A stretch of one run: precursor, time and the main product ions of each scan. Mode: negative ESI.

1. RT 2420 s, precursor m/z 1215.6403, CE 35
strong (>30%): 1197.6328 1198.6012
medium (5-30%): 691.4344 876.4886 894.5294 1153.6534 1154.5688 1171.6348 1172.6910 1179.5538 1180.5331
weak (<5%): 505.3802 647.5089 877.5117 1096.5472 1114.6440 1155.6409 1181.5343

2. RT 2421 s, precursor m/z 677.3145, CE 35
strong (>30%): 661.4268
medium (5-30%): 335.1695 660.6850
weak (<5%): 635.5201 659.6846

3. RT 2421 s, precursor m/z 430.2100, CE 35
strong (>30%): 203.0693
medium (5-30%): 151.9991 274.2277 301.2010 385.4102 386.3292 399.4223 411.2694
weak (<5%): 141.9507 159.0857 230.1964 239.1187 241.2292 268.1070 269.2773 329.3432 373.3421 400.3825

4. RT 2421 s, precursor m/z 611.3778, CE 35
strong (>30%): 567.4206
weak (<5%): 342.2664 510.5560 523.3852 580.0919 581.5401 593.3319

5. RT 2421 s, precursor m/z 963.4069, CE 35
strong (>30%): 945.6013 946.4711
weak (<5%): 791.4358 872.4869 920.5172 947.3686

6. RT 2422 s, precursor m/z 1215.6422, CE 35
strong (>30%): 1197.5947 1198.5768
medium (5-30%): 691.4418 876.4934 877.3303 894.5052 1153.5681 1154.5662 1171.6342 1172.6736 1180.5530
weak (<5%): 505.2673 603.3702 647.5193 692.4167 709.6898 1179.5942 1181.5192

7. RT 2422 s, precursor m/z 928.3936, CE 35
strong (>30%): 541.3648 670.3650 910.3891
medium (5-30%): 484.2858 652.3715 892.5504
weak (<5%): 511.4092 523.4146 559.4999 688.3516 781.5386 797.3276 883.4711 891.6340 897.4416 898.5715

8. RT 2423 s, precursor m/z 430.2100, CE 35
strong (>30%): 203.0541 301.1527 386.2832
medium (5-30%): 152.0761 159.0604 274.2550 385.3487 399.3277 411.2984
weak (<5%): 142.0696 226.1658 241.2876 268.0780 298.1454 329.3532 373.4110

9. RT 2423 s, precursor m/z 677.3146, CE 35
strong (>30%): 660.6437 661.4070
medium (5-30%): 335.1499 659.8627
weak (<5%): 635.5359

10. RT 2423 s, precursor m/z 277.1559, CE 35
strong (>30%): 129.9840 140.9842
medium (5-30%): 216.1834 233.1722 260.1008
weak (<5%): 167.0664 259.1664

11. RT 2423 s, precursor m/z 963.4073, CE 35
strong (>30%): 945.5472 946.4702
weak (<5%): 645.2544

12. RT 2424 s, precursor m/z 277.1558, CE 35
strong (>30%): 130.0008 141.0140
medium (5-30%): 216.1483 233.2247 260.1431
weak (<5%): 91.0327 259.1196

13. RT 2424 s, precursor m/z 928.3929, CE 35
strong (>30%): 670.3961 910.3870
medium (5-30%): 484.3826 541.3549 652.4498 892.4177
weak (<5%): 511.3658 523.3438 559.4066 688.4162 781.4838 883.5093 897.4719 898.4423

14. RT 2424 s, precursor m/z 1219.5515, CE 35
strong (>30%): 1201.4889
medium (5-30%): 1157.4460 1183.4589 1202.4929
weak (<5%): 1139.5500 1158.5605 1184.4907

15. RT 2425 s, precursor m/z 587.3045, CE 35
strong (>30%): 346.2005 457.2332 570.3301
medium (5-30%): 241.1517 242.1517 283.1481 284.2104 288.1993 289.2620 345.2186 397.3903 456.2552 458.3110 459.4500 526.4105 544.4090 545.4667 571.3181

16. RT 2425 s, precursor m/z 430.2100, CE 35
strong (>30%): 203.0775 301.1842
medium (5-30%): 152.1031 159.0143 274.2086 386.3999 399.4110 411.2592
weak (<5%): 172.0542 241.2535 268.0979 269.1440 298.2354 373.1807 400.3448

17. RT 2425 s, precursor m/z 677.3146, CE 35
strong (>30%): 659.3437

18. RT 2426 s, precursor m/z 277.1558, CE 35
strong (>30%): 129.9779 141.0648
medium (5-30%): 216.1595
weak (<5%): 233.2235 259.0987 260.1460

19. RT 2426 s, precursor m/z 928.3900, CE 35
strong (>30%): 541.3731 670.3998 910.0125 910.6149
medium (5-30%): 484.4102 652.4199 883.5491 892.4896
weak (<5%): 511.4257 523.3609 559.5057 639.4835 688.4115 797.3962 880.4563 884.5188 897.6329 898.5695

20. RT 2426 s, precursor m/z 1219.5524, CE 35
strong (>30%): 1201.5026
medium (5-30%): 1157.5050 1183.4962 1202.4741
weak (<5%): 1139.4628 1158.5403 1184.5886

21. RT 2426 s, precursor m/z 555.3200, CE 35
strong (>30%): 537.2549
medium (5-30%): 277.2819 438.2437 525.4442
weak (<5%): 227.1048 244.1506 292.1755 327.2604 394.2837 439.3798 493.3515 511.2676

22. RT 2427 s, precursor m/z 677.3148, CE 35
strong (>30%): 659.3289

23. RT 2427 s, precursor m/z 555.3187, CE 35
strong (>30%): 277.1980 537.3063
medium (5-30%): 438.2936 525.4040
weak (<5%): 227.1443 230.1829 244.1967 273.1913 327.1680 394.3320 439.2728 440.3239 493.4722 510.4634 511.4235 536.2709

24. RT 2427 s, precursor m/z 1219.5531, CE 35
strong (>30%): 1201.4764 1202.4824
medium (5-30%): 1157.4813 1183.4485 1184.4583
weak (<5%): 907.5236 1139.5613 1140.3740 1158.4609 1175.5615

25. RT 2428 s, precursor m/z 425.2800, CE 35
strong (>30%): 194.0730 310.2092
medium (5-30%): 209.1812 227.1545 381.3763
weak (<5%): 150.1414 179.9641 215.1068 266.3044

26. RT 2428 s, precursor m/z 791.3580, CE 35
strong (>30%): 774.4102 775.3942
medium (5-30%): 646.3951 756.4003 757.4164 776.3746
weak (<5%): 495.3077 513.3819

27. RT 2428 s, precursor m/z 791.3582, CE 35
strong (>30%): 773.3670 774.3774
medium (5-30%): 645.3730 755.4075 756.4229
weak (<5%): 388.3607 494.3682 512.3559

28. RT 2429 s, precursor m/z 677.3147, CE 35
strong (>30%): 659.3276
weak (<5%): 528.3420

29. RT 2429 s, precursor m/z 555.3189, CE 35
strong (>30%): 537.2565
medium (5-30%): 277.2131 438.1938 525.4575
weak (<5%): 227.1684 244.2304 327.2530 394.3305 439.4176 493.4661 511.5125

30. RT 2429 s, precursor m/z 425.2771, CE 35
strong (>30%): 194.0591 310.1285
medium (5-30%): 150.0960 209.1752 227.1939 381.4711
weak (<5%): 215.2199 407.0207

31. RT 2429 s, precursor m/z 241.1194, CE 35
strong (>30%): 197.0949

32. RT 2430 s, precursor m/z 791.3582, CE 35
strong (>30%): 773.4852 774.4183
medium (5-30%): 645.4196 755.3962 756.3734 772.8384
weak (<5%): 388.2673 463.3506 494.3489 512.2736 660.3639

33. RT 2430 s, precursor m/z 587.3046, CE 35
strong (>30%): 288.1787 345.3021 456.2608 543.3716 569.3300
medium (5-30%): 185.0255 241.1454 243.2283 283.1534 298.2005 301.2632 327.2521 396.3030 412.1866 458.2848 525.4423 542.4777 568.5094

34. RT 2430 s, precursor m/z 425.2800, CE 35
strong (>30%): 194.0318 310.1463
medium (5-30%): 209.1110 227.2233 381.4060
weak (<5%): 150.1023 215.1439 226.1695 266.3008 407.1242

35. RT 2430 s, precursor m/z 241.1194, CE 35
strong (>30%): 197.1061

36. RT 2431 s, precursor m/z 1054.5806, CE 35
strong (>30%): 739.3975 1024.5566 1036.5375
medium (5-30%): 470.4209 500.3035 598.5375 628.4866 652.5325 709.4130 763.4547 780.5031 905.5511 919.4883 931.6069 949.5129 967.5940 992.6958 1006.6130

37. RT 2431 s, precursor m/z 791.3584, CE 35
strong (>30%): 773.3564 774.3701
medium (5-30%): 645.4523 755.4054 756.3989
weak (<5%): 388.3547 463.3803 494.2366 512.3204 660.4577

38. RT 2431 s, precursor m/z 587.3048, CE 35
strong (>30%): 288.2219 345.2729 456.3364 543.4355 569.3599
medium (5-30%): 185.0035 241.1819 283.1566 298.2318 301.1595 396.4089 412.2828 440.3331 458.4286 524.4499 525.4520 542.5187 568.5519

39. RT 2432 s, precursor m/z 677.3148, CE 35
strong (>30%): 659.4047
medium (5-30%): 660.3218

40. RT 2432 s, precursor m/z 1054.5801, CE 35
strong (>30%): 739.4174 949.4933 967.6196 1024.5740 1036.4799
medium (5-30%): 500.4011 598.4794 628.4272 652.4990 709.5228 780.4803 905.5951 919.5901 931.6195 992.7053 994.6345 1006.5674
weak (<5%): 611.3466

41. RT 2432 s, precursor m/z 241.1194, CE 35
strong (>30%): 197.0963

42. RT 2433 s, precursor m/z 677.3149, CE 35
strong (>30%): 659.4194
medium (5-30%): 660.3428

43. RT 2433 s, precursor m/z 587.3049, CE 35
strong (>30%): 345.2217 456.3000 569.3460
medium (5-30%): 185.0589 241.1130 283.1603 288.0503 298.2903 301.2004 396.2932 412.1857 440.2659 458.4627 485.3456 525.3723 542.4267 543.3947 568.4319

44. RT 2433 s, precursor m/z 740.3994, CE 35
strong (>30%): 277.1338 530.4166 722.3818
medium (5-30%): 332.3216 363.3314 376.3016 433.2842 486.3303 512.4405 634.4959 695.5388 696.5760 723.4363
weak (<5%): 233.1363 380.2505 389.3835 627.5714 705.6299

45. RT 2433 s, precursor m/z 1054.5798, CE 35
strong (>30%): 739.4138 967.6018 1024.6736 1036.5588
medium (5-30%): 465.3663 500.2910 553.3989 598.3976 628.3907 652.4654 709.3900 780.5504 905.6349 949.4629 992.6680 994.5933 1006.5830
weak (<5%): 919.5116

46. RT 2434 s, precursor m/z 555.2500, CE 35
strong (>30%): 537.2918
medium (5-30%): 277.2513 438.2938 525.5093
weak (<5%): 227.0891 244.1893 273.1313 327.0416 394.2464

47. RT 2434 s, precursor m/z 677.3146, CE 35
strong (>30%): 659.4139 660.3657

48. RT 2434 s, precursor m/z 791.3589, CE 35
strong (>30%): 773.4283 774.3997
medium (5-30%): 512.3448 645.4091 755.4423 756.4000 775.3840
weak (<5%): 463.2786 494.2883 495.3159 513.3389 646.4313 757.4647

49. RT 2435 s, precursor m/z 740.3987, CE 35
strong (>30%): 277.2274 486.4127 530.3438 722.4587
medium (5-30%): 332.3907 363.1429 433.2755 634.4703 696.5878
weak (<5%): 233.1718 290.2101 376.2296 473.3436 512.2463 531.3220 627.3853 678.4938 695.4609

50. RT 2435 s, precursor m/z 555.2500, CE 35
strong (>30%): 537.2197
medium (5-30%): 277.1849 438.2342
weak (<5%): 227.1536 230.1861 244.1754 327.2834 493.3785 525.4558

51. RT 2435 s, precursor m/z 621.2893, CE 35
strong (>30%): 585.3288 603.3489
medium (5-30%): 421.2329 573.4350 591.3790 602.4774
weak (<5%): 385.3297 391.3183 403.2231 472.2922 516.2916 555.3657 559.4676 576.2257 577.3774

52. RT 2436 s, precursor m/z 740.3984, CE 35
strong (>30%): 277.1555 530.3570 722.4406
medium (5-30%): 332.3033 363.2631 433.2729 462.2559 486.4073 634.4855 695.6168 696.5070 723.4827
weak (<5%): 233.2461 376.2236 512.3259 531.3044 678.3541 705.4953

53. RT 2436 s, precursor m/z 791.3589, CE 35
strong (>30%): 773.4280 774.3852
medium (5-30%): 494.2968 512.2809 755.3856 756.3893 775.4722
weak (<5%): 309.2277 463.4250 495.3317 645.3441 660.3408 757.4630

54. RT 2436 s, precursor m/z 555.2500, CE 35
strong (>30%): 537.2498
medium (5-30%): 277.2033 438.2127
weak (<5%): 227.1921 230.0998 244.1281 327.2050 493.3431 525.3986

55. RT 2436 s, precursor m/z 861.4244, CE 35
strong (>30%): 825.4697 843.4395
medium (5-30%): 816.5214 817.4261 824.5741 842.6620
weak (<5%): 390.3215 430.1167 482.1669 616.4155 643.1968 748.1177 798.4161 844.4855

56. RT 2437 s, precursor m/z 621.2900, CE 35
strong (>30%): 585.3585 603.3803
medium (5-30%): 421.3547 573.3788 591.3146 602.5061
weak (<5%): 342.3332 391.4066 403.3020 472.3898 516.3603 555.3675 559.3528 577.4189

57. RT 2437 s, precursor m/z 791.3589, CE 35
strong (>30%): 773.3848 774.3902
medium (5-30%): 494.3089 512.2934 755.3906 756.3563 775.3847
weak (<5%): 309.1996 463.2543 530.3215 561.2957 645.4171 660.2760 757.5483

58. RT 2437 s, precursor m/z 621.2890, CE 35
strong (>30%): 585.4079 603.2610
medium (5-30%): 421.2868 573.4418 591.4547
weak (<5%): 342.2501 403.2839 472.2521 516.2709 555.2946 559.5028 590.7927

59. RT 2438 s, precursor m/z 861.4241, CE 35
strong (>30%): 825.4538 842.8171 843.5565
medium (5-30%): 816.4503 817.3259
weak (<5%): 504.7704 625.5005 636.4476 730.3242 763.0393 781.3120 799.5580

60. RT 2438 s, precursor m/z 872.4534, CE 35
strong (>30%): 828.4515 854.3201
medium (5-30%): 753.4366 771.5750 853.3370
weak (<5%): 635.2585 836.2860

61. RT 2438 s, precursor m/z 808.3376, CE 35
strong (>30%): 790.2896
medium (5-30%): 772.2347
weak (<5%): 442.3119 460.2453 557.2719

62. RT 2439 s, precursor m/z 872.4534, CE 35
strong (>30%): 828.4926 854.3967
medium (5-30%): 753.4590 771.4681 853.4838
weak (<5%): 635.3125 836.3967

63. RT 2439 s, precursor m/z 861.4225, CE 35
strong (>30%): 825.4269 843.4415
medium (5-30%): 430.3421 842.5684
weak (<5%): 799.2407 817.4592

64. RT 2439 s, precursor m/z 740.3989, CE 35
strong (>30%): 277.1498 530.3514 531.3939 722.5103 723.5248
medium (5-30%): 233.1315 278.2321 332.3333 363.3478 433.3013 434.4307 486.3511 487.3933 512.2706 634.5231 635.4666 696.4805 697.5432

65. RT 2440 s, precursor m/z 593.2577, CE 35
strong (>30%): 575.2850
weak (<5%): 471.3386

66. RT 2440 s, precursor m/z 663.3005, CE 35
strong (>30%): 645.4038
medium (5-30%): 388.2619 644.6046
weak (<5%): 627.4297

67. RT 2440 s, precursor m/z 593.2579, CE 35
strong (>30%): 575.2697
weak (<5%): 471.2274

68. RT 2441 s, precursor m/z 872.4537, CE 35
strong (>30%): 828.4993 854.3701
medium (5-30%): 753.4296 771.4772 853.3682
weak (<5%): 635.4431 810.5997 836.2173

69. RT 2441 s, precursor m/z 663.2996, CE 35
strong (>30%): 645.4022
medium (5-30%): 388.2869 644.5717
weak (<5%): 627.3348

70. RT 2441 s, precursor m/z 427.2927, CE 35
strong (>30%): 129.0419 208.1664 338.2155 383.4263
medium (5-30%): 164.1563 194.0475 195.1809 201.0768 223.1153 240.2241 242.1518 243.2080 294.2678 296.2354 311.3064 314.3438 382.2599 397.3245

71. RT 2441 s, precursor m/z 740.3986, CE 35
strong (>30%): 277.1608 486.4361 530.2944 531.3917 722.4100 723.3930
medium (5-30%): 233.1965 278.2061 332.2632 363.3865 380.2980 433.3409 487.4993 512.4083 634.4283 635.4872 696.4552 697.5007

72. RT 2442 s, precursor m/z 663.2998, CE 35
strong (>30%): 645.3764
medium (5-30%): 388.3082 644.3085
weak (<5%): 627.3820

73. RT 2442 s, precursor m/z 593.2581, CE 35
strong (>30%): 575.2662
weak (<5%): 471.2809

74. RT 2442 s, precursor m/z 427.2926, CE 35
strong (>30%): 129.0012 208.1508 338.2978 383.3532
medium (5-30%): 194.1570 195.1578 201.0761 223.1547 242.2295 243.2422 294.3240 296.2473 314.3749 397.2697 409.3283
weak (<5%): 164.0534 210.1709 311.2043

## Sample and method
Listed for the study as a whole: food metagenome, blank sample
Instrument: LTQ-FT (Thermo Fisher Scientific)
This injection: food: Natto; organism: food metagenome
Title: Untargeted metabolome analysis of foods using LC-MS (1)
